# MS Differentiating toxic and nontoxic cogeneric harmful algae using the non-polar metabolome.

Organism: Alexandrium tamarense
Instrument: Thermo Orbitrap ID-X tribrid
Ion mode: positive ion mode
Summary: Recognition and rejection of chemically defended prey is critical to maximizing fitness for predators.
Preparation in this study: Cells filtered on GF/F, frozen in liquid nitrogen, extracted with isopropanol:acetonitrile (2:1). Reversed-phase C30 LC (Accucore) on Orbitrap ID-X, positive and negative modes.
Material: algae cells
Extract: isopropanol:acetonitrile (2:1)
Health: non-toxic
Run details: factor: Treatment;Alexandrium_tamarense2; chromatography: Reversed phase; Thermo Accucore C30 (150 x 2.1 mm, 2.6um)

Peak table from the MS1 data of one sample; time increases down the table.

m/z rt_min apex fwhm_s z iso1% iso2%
982.916 9.08 1.6e6 4 1 64 24
917.793 9.08 1.0e6 5 1 66 21
1584.218 9.08 6.9e5 5 1 116 70
907.773 9.09 4.6e6 6 1 60 20
986.911 9.09 4.5e6 5 1 77 25
996.932 9.09 1.1e6 4 1 68 22
1837.616 9.09 9.1e5 4 1 144 84
1098.955 9.10 1.3e6 4 - - -
1036.927 9.11 4.3e6 5 1 71 30
1887.632 9.11 5.8e5 4 1 111 99
808.776 9.12 3.2e6 4 1 59 12
1072.947 9.12 1.1e6 6 1 77 -
1158.958 9.12 8.9e5 5 1 89 38
1222.995 9.13 3.9e6 16 1 86 38
1044.917 9.13 1.2e6 5 1 98 -
1227.950 9.13 7.6e5 15 1 87 62
1172.979 9.14 4.1e6 11 1 75 -
926.817 9.14 1.4e6 6 1 68 -
852.838 9.14 1.2e6 4 1 59 18
862.823 9.15 5.0e6 5 1 62 18
1070.932 9.15 2.4e6 8 - - -
932.901 9.15 1.1e6 4 1 62 16
866.854 9.15 9.7e5 5 1 63 22
946.916 9.15 8.7e5 5 1 49 26
867.778 9.15 6.6e5 4 1 60 19
1182.045 9.15 6.1e5 10 1 55 -
787.715 9.16 1.3e6 4 1 50 15
1154.938 9.16 1.1e6 6 1 38 13
1030.880 9.16 9.8e5 4 1 76 24
1177.935 9.16 8.1e5 10 1 79 30
836.807 9.17 4.5e6 4 1 56 16
906.885 9.17 1.1e6 5 1 73 21
920.901 9.17 8.2e5 4 1 75 24
841.762 9.17 7.4e5 3 1 70 18
1150.986 9.18 1.2e6 6 1 27 -
1009.820 9.18 9.8e5 4 1 68 29
1101.903 9.18 1.7e6 8 1 70 -
1071.936 9.18 1.6e6 8 - - -
1153.934 9.18 1.1e6 6 - - -
1167.026 9.18 9.7e5 9 1 85 -
